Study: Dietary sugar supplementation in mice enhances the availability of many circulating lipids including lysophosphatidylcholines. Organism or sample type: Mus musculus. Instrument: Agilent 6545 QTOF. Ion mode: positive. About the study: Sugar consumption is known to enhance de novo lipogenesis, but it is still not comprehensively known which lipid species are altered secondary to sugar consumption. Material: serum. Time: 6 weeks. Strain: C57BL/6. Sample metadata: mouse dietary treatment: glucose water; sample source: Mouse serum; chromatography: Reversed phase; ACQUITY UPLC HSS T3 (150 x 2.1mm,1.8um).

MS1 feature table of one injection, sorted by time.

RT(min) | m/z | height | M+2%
10.33 | 858.7 | 3.4e2 | -
10.34 | 414.4 | 3.6e2 | -
10.34 | 632.8 | 3.0e2 | -
10.37 | 725.5 | 8.0e2 | -
10.37 | 726.0 | 5.7e2 | -
10.37 | 214.9 | 3.7e2 | -
10.39 | 473.4 | 4.2e2 | -
10.41 | 748.8 | 5.3e2 | -
10.41 | 527.4 | 3.7e2 | -
10.41 | 924.8 | 3.7e2 | -
10.43 | 593.9 | 3.5e2 | -
10.46 | 703.5 | 9.8e2 | -
10.46 | 458.4 | 8.4e2 | -
10.46 | 704.0 | 7.6e2 | -
10.46 | 936.6 | 3.4e2 | -
10.51 | 236.9 | 4.1e2 | -
10.52 | 858.7 | 3.2e2 | -
10.52 | 456.8 | 4.3e2 | -
10.53 | 682.5 | 4.0e2 | -
10.54 | 682.0 | 9.4e2 | -
10.54 | 571.9 | 3.2e2 | -
10.55 | 892.5 | 3.8e2 | -
10.56 | 681.5 | 1.1e3 | -
10.57 | 293.3 | 4.4e2 | -
10.57 | 654.8 | 2.8e2 | -
10.58 | 214.9 | 3.0e2 | -
10.60 | 592.6 | 4.1e2 | -
10.61 | 619.6 | 7.2e2 | -
10.61 | 616.0 | 4.8e2 | -
10.61 | 563.6 | 4.2e2 | -
10.61 | 1034.7 | 2.8e2 | -
10.62 | 659.5 | 1.3e3 | -
10.62 | 660.0 | 9.6e2 | -
10.62 | 591.6 | 8.3e2 | -
10.62 | 354.3 | 3.8e2 | -
10.62 | 257.3 | 3.1e2 | -
10.63 | 748.8 | 4.7e2 | -
10.64 | 236.9 | 4.1e2 | -
10.64 | 484.4 | 3.3e2 | -
10.64 | 632.8 | 3.3e2 | -
10.65 | 792.8 | 6.3e2 | -
10.65 | 408.3 | 4.9e2 | -
10.66 | 304.3 | 1.4e3 | -
10.66 | 302.2 | 3.6e2 | -
10.67 | 430.4 | 6.8e2 | -
10.68 | 383.4 | 1.2e3 | -
10.68 | 1428.7 | 3.8e2 | -
10.68 | 365.3 | 3.8e2 | -
10.68 | 1137.9 | 2.8e2 | -
10.69 | 577.4 | 1.0e3 | -
10.69 | 725.5 | 3.7e2 | -
10.71 | 638.0 | 9.8e2 | -
10.71 | 505.4 | 3.9e2 | -
10.72 | 578.0 | 7.0e2 | -
10.72 | 637.5 | 1.4e3 | -
10.72 | 549.9 | 3.5e2 | -
10.72 | 1136.9 | 3.3e2 | -
10.75 | 458.4 | 3.7e2 | -
10.79 | 615.5 | 1.3e3 | -
10.79 | 1012.7 | 3.3e2 | -
10.80 | 616.0 | 9.8e2 | -
10.82 | 748.7 | 3.4e2 | -
10.84 | 682.8 | 3.5e2 | -
10.85 | 908.6 | 2.7e2 | -
10.86 | 748.8 | 3.7e2 | -
10.86 | 880.7 | 3.3e2 | -
10.90 | 792.8 | 6.3e2 | -
10.90 | 214.9 | 4.4e2 | -
10.90 | 610.8 | 4.0e2 | -
10.91 | 593.4 | 1.6e3 | -
10.92 | 593.9 | 1.1e3 | -
10.92 | 456.8 | 4.0e2 | -
10.93 | 748.8 | 4.4e2 | -
10.94 | 594.4 | 4.4e2 | -
10.96 | 484.4 | 3.5e2 | -
10.96 | 725.5 | 2.6e2 | -
10.96 | 224.9 | 3.1e2 | -
10.97 | 412.9 | 3.9e2 | -
10.97 | 672.4 | 2.6e2 | -
10.98 | 632.8 | 4.1e2 | -
10.98 | 654.8 | 2.8e2 | -
10.99 | 990.7 | 4.3e2 | -
10.99 | 946.8 | 4.2e2 | -
10.99 | 682.8 | 4.0e2 | -
10.99 | 610.8 | 3.6e2 | -
11.01 | 571.4 | 1.4e3 | -
11.01 | 571.9 | 7.8e2 | -
11.01 | 299.3 | 4.6e2 | -
11.01 | 505.4 | 3.4e2 | -
11.01 | 904.7 | 2.8e2 | -
11.01 | 527.9 | 2.8e2 | -
11.02 | 858.7 | 4.0e2 | -
11.02 | 440.4 | 2.9e2 | -
11.03 | 1124.8 | 3.3e2 | -
11.04 | 298.3 | 1.6e3 | -
11.06 | 748.8 | 3.8e2 | -
11.07 | 607.0 | 7.5e2 | -
11.08 | 456.8 | 3.6e2 | -
11.10 | 549.9 | 7.6e2 | -
11.11 | 336.3 | 1.2e3 | -
11.11 | 606.5 | 1.1e3 | -
11.11 | 549.4 | 1.0e3 | -
11.12 | 748.8 | 4.4e2 | -
11.12 | 1194.9 | 2.7e2 | -
11.13 | 283.3 | 1.2e3 | -
11.13 | 848.5 | 4.0e2 | -
11.13 | 1080.8 | 3.8e2 | -
11.13 | 412.9 | 2.8e2 | -
11.15 | 236.9 | 3.5e2 | -
11.16 | 1012.7 | 3.7e2 | -
11.16 | 632.8 | 3.1e2 | -
11.16 | 682.0 | 2.7e2 | -
11.17 | 628.2 | 4.6e2 | -
11.18 | 682.8 | 4.9e2 | -
11.18 | 224.9 | 3.7e2 | -
11.18 | 904.7 | 3.3e2 | -
11.20 | 748.8 | 4.0e2 | -
11.20 | 704.5 | 3.4e2 | -
11.20 | 527.4 | 1.0e3 | -
11.20 | 1036.8 | 4.8e2 | -
11.21 | 528.4 | 5.9e2 | -
11.22 | 582.5 | 5.1e2 | -
11.24 | 527.9 | 7.8e2 | -
11.24 | 440.4 | 3.6e2 | -
11.26 | 723.6 | 6.3e2 | -
11.26 | 792.8 | 6.3e2 | -
11.26 | 816.6 | 2.7e2 | -
11.28 | 440.4 | 3.2e2 | -
11.30 | 401.3 | 7.8e2 | -
11.31 | 593.9 | 4.3e2 | -
11.31 | 860.7 | 3.7e2 | -
11.32 | 505.4 | 8.5e2 | -
11.32 | 257.3 | 2.8e2 | -
11.33 | 340.4 | 6.1e2 | -
11.33 | 440.5 | 6.1e2 | -
11.35 | 992.7 | 6.3e2 | -
11.35 | 505.9 | 4.4e2 | -
11.35 | 681.5 | 3.5e2 | -
11.35 | 858.7 | 3.7e2 | -
11.37 | 336.3 | 4.5e2 | -
11.39 | 214.9 | 3.7e2 | -
11.40 | 660.0 | 3.7e2 | -
11.43 | 456.8 | 4.3e2 | -
11.43 | 748.8 | 3.7e2 | -
11.44 | 636.0 | 1.0e3 | -
11.44 | 440.5 | 6.2e2 | -
11.44 | 654.8 | 3.3e2 | -
11.45 | 948.7 | 7.1e2 | -
11.45 | 484.4 | 4.3e2 | -
11.46 | 636.5 | 4.7e2 | -
11.47 | 483.4 | 7.5e2 | -
11.47 | 483.9 | 5.2e2 | -
11.47 | 616.0 | 3.3e2 | -
11.47 | 286.9 | 3.1e2 | -
11.47 | 880.7 | 3.0e2 | -
11.48 | 672.4 | 3.1e2 | -
11.48 | 441.5 | 3.0e2 | -
11.49 | 635.5 | 1.3e3 | -
11.49 | 632.8 | 3.0e2 | -
11.49 | 772.6 | 2.7e2 | -
11.49 | 434.8 | 3.4e2 | -
11.51 | 236.9 | 3.9e2 | -
11.52 | 214.9 | 3.2e2 | -
11.52 | 892.5 | 3.2e2 | -
11.54 | 660.8 | 5.8e2 | -
11.54 | 659.5 | 3.9e2 | -
11.54 | 1012.7 | 3.3e2 | -
11.55 | 526.4 | 1.1e3 | -
11.55 | 836.8 | 5.2e2 | -
11.55 | 412.9 | 3.8e2 | -
11.56 | 456.4 | 3.6e2 | -
11.56 | 716.4 | 2.9e2 | -
11.57 | 904.7 | 8.5e2 | -
11.57 | 540.5 | 5.2e2 | -
11.57 | 704.5 | 3.2e2 | -
11.58 | 748.8 | 3.4e2 | -
11.58 | 638.0 | 3.2e2 | -
11.59 | 414.3 | 5.0e2 | -
11.59 | 682.8 | 5.1e2 | -
11.59 | 484.4 | 4.0e2 | -
11.60 | 593.9 | 3.4e2 | -
11.61 | 478.4 | 1.6e3 | -
11.61 | 660.8 | 5.1e2 | -
11.61 | 429.2 | 3.6e2 | -
11.61 | 610.8 | 2.7e2 | -
11.62 | 391.3 | 1.2e3 | -
11.62 | 748.8 | 4.0e2 | -
11.63 | 413.3 | 1.4e3 | -
11.63 | 492.4 | 6.0e2 | -
11.63 | 992.7 | 2.9e2 | -
11.65 | 748.8 | 3.7e2 | -
11.65 | 672.4 | 3.2e2 | -
11.66 | 224.9 | 4.2e2 | -
11.66 | 892.5 | 3.4e2 | -
11.69 | 860.7 | 6.3e2 | -
11.69 | 990.7 | 2.7e2 | -
11.71 | 861.7 | 3.7e2 | -
11.73 | 716.4 | 3.1e2 | -
11.74 | 505.4 | 4.1e2 | -
11.75 | 904.7 | 4.0e2 | -
11.76 | 848.5 | 4.4e2 | -
11.77 | 412.9 | 3.6e2 | -
11.78 | 892.5 | 4.2e2 | -
11.79 | 760.5 | 4.0e2 | -
11.79 | 214.9 | 4.0e2 | -
11.79 | 772.6 | 3.1e2 | -
11.79 | 660.7 | 6.2e2 | -
11.79 | 665.5 | 6.0e2 | -
11.79 | 880.7 | 3.7e2 | -
11.79 | 478.4 | 3.0e2 | -
11.80 | 283.3 | 9.5e2 | -
11.80 | 593.4 | 3.6e2 | -
11.81 | 571.4 | 4.3e2 | -
11.81 | 637.5 | 2.9e2 | -
11.82 | 664.5 | 1.1e3 | -
11.82 | 816.6 | 7.4e2 | -
11.83 | 665.0 | 9.4e2 | -
11.83 | 472.4 | 6.3e2 | -
11.83 | 473.4 | 3.9e2 | -
11.84 | 388.3 | 5.0e2 | -
11.85 | 409.3 | 5.5e2 | -
11.86 | 536.4 | 9.7e2 | -
11.86 | 259.2 | 6.0e2 | -
11.86 | 315.2 | 4.4e2 | -
11.87 | 858.7 | 2.9e2 | -
11.88 | 224.9 | 5.2e2 | -
11.89 | 616.5 | 6.3e2 | -
11.91 | 632.8 | 2.8e2 | -
11.93 | 336.3 | 5.3e2 | -
11.93 | 412.9 | 4.1e2 | -
11.95 | 615.5 | 3.8e2 | -
11.95 | 704.5 | 3.1e2 | -
11.96 | 772.6 | 6.8e2 | -
11.96 | 660.5 | 3.4e2 | -
11.96 | 505.4 | 2.7e2 | -
11.97 | 716.4 | 3.1e2 | -
11.98 | 792.8 | 5.6e2 | -
11.98 | 748.8 | 3.9e2 | -
11.98 | 773.6 | 3.5e2 | -
11.99 | 456.8 | 4.0e2 | -
12.01 | 593.4 | 4.7e2 | -
12.01 | 682.8 | 4.7e2 | -
12.01 | 549.4 | 4.4e2 | -
12.02 | 704.5 | 3.4e2 | -
12.03 | 723.6 | 9.3e2 | -
12.04 | 968.8 | 3.2e2 | -
12.05 | 362.3 | 5.7e2 | -
12.08 | 582.4 | 4.3e2 | -
12.09 | 283.3 | 9.3e2 | -
12.10 | 474.4 | 6.1e2 | -
12.11 | 550.9 | 3.8e2 | -
12.11 | 484.4 | 3.8e2 | -
12.12 | 728.6 | 7.5e2 | -
12.12 | 748.8 | 3.2e2 | -
12.12 | 224.9 | 3.9e2 | -
12.12 | 1094.6 | 3.7e2 | -
12.14 | 848.5 | 4.0e2 | -
12.15 | 858.7 | 4.0e2 | -
12.16 | 904.7 | 3.0e2 | -
12.16 | 968.8 | 2.9e2 | -
12.17 | 325.3 | 3.3e2 | -
12.17 | 693.5 | 1.1e3 | -
12.17 | 638.8 | 8.1e2 | -
12.17 | 1094.6 | 6.0e2 | -
12.17 | 990.7 | 3.1e2 | -
12.18 | 458.4 | 9.1e2 | -
12.18 | 572.4 | 4.2e2 | -
12.18 | 748.8 | 3.7e2 | -
12.20 | 694.0 | 9.5e2 | -
12.20 | 804.5 | 4.1e2 | -
12.20 | 716.4 | 3.0e2 | -
12.22 | 1094.7 | 7.9e2 | -
12.22 | 549.4 | 3.7e2 | -
12.22 | 1094.9 | 8.3e2 | -
12.23 | 484.4 | 3.4e2 | -
12.24 | 236.9 | 2.9e2 | -
12.26 | 880.7 | 3.1e2 | -
12.26 | 593.4 | 2.9e2 | -
12.27 | 684.6 | 7.2e2 | -
12.27 | 1095.4 | 5.4e2 | -
12.27 | 462.8 | 1.0e3 | -
12.27 | 576.2 | 2.9e2 | -
12.27 | 704.5 | 2.8e2 | -
12.28 | 792.8 | 5.0e2 | -
12.28 | 1012.7 | 3.0e2 | -
12.32 | 473.2 | 9.8e2 | -
12.32 | 936.6 | 3.2e2 | -
12.32 | 679.4 | 8.3e2 | -
12.32 | 1095.2 | 7.4e2 | -
12.32 | 716.4 | 4.0e2 | -
12.32 | 836.8 | 3.7e2 | -
12.32 | 214.9 | 2.9e2 | -
12.36 | 680.4 | 8.3e2 | -
12.36 | 819.3 | 4.7e2 | -
12.36 | 712.4 | 3.7e2 | -
12.37 | 565.2 | 6.0e2 | -
12.37 | 902.6 | 5.8e2 | -
12.37 | 1279.6 | 5.4e2 | -
12.37 | 841.2 | 4.2e2 | -
12.38 | 1258.6 | 1.1e3 | 24
12.38 | 750.5 | 9.5e2 | -
12.38 | 1241.6 | 6.7e2 | -
12.39 | 661.3 | 9.1e2 | -
12.39 | 646.3 | 4.2e2 | -
12.42 | 892.5 | 3.5e2 | -
12.44 | 434.8 | 2.7e2 | -
12.46 | 640.5 | 6.0e2 | -
12.46 | 1095.4 | 3.8e2 | -
12.46 | 722.6 | 1.1e3 | -
12.46 | 550.9 | 3.7e2 | -
12.46 | 716.4 | 2.9e2 | -
12.48 | 760.5 | 4.3e2 | -
12.48 | 980.6 | 2.8e2 | -
12.49 | 722.6 | 1.0e3 | -
12.49 | 804.5 | 4.9e2 | -
12.49 | 224.9 | 4.1e2 | -
12.50 | 723.1 | 8.7e2 | -
12.50 | 880.7 | 3.2e2 | -
12.54 | 572.4 | 4.0e2 | -
12.54 | 236.9 | 3.2e2 | -
12.56 | 848.5 | 4.1e2 | -
12.56 | 728.6 | 3.8e2 | -
12.56 | 286.9 | 3.5e2 | -
12.61 | 704.5 | 3.2e2 | -
12.61 | 936.6 | 2.7e2 | -
12.61 | 716.4 | 3.4e2 | -
12.63 | 596.5 | 5.4e2 | -
12.64 | 283.3 | 1.1e3 | -
12.65 | 712.5 | 8.0e2 | -
12.66 | 421.3 | 5.4e2 | -
12.66 | 669.4 | 3.8e2 | -
12.67 | 615.5 | 3.6e2 | -
12.67 | 621.3 | 3.5e2 | -
12.68 | 256.3 | 1.7e3 | -
12.68 | 642.4 | 7.7e2 | -
12.68 | 323.2 | 4.5e2 | -
12.68 | 304.3 | 4.4e2 | -
12.68 | 457.3 | 4.1e2 | -
12.69 | 594.8 | 1.4e3 | -
12.69 | 1095.1 | 6.9e2 | -
12.69 | 430.4 | 3.7e2 | -
12.69 | 647.4 | 3.6e2 | -
12.70 | 202.9 | 1.2e3 | -
12.70 | 435.3 | 1.2e3 | -
12.70 | 1094.9 | 7.1e2 | -
12.70 | 645.6 | 6.4e2 | -
12.70 | 307.3 | 5.0e2 | -
12.70 | 623.6 | 4.4e2 | -
12.70 | 356.4 | 3.1e2 | -
12.70 | 643.3 | 2.8e2 | -
12.71 | 440.9 | 1.5e3 | -
12.71 | 329.2 | 7.6e2 | -
12.71 | 408.3 | 7.6e2 | -
12.71 | 638.8 | 7.6e2 | -
12.71 | 236.9 | 7.3e2 | -
12.71 | 792.8 | 6.0e2 | -
12.71 | 615.6 | 4.6e2 | -
12.71 | 610.8 | 3.7e2 | -
12.71 | 858.7 | 3.4e2 | -
12.71 | 640.5 | 3.1e2 | -
12.71 | 990.7 | 2.9e2 | -
12.71 | 280.3 | 1.3e3 | -
12.71 | 302.2 | 6.8e2 | -
12.71 | 224.9 | 5.1e2 | -
12.71 | 276.3 | 4.9e2 | -
12.71 | 456.8 | 4.8e2 | -
12.71 | 836.8 | 4.5e2 | -
12.71 | 550.9 | 3.5e2 | -
12.72 | 214.9 | 5.0e2 | -
12.72 | 814.8 | 4.7e2 | -
12.72 | 632.8 | 4.3e2 | -
12.72 | 760.5 | 4.2e2 | -
12.72 | 493.4 | 3.6e2 | -
12.72 | 278.2 | 3.5e2 | -
12.72 | 304.9 | 3.2e2 | -
12.73 | 654.8 | 3.3e2 | -
12.74 | 434.8 | 4.9e2 | -
12.74 | 892.5 | 4.2e2 | -
12.74 | 671.6 | 3.8e2 | -
12.74 | 1095.4 | 3.4e2 | -
12.74 | 265.3 | 3.1e2 | -
12.75 | 376.3 | 1.4e3 | -
12.75 | 751.6 | 7.7e2 | -
12.75 | 257.3 | 4.9e2 | -
12.75 | 266.2 | 4.7e2 | -
12.75 | 412.9 | 3.6e2 | -
12.75 | 704.5 | 3.2e2 | -
12.76 | 484.4 | 3.9e2 | -
12.76 | 649.7 | 7.8e2 | -
12.76 | 752.1 | 6.0e2 | -
12.76 | 641.6 | 5.3e2 | -
12.76 | 419.3 | 3.0e2 | -
12.77 | 593.6 | 4.8e2 | -
12.78 | 617.6 | 4.2e2 | -
12.79 | 752.6 | 3.8e2 | -
12.80 | 163.1 | 3.2e2 | -
12.81 | 536.4 | 1.2e3 | -
12.82 | 254.2 | 1.7e3 | -
12.82 | 303.3 | 1.3e3 | -
12.82 | 699.7 | 6.5e2 | -
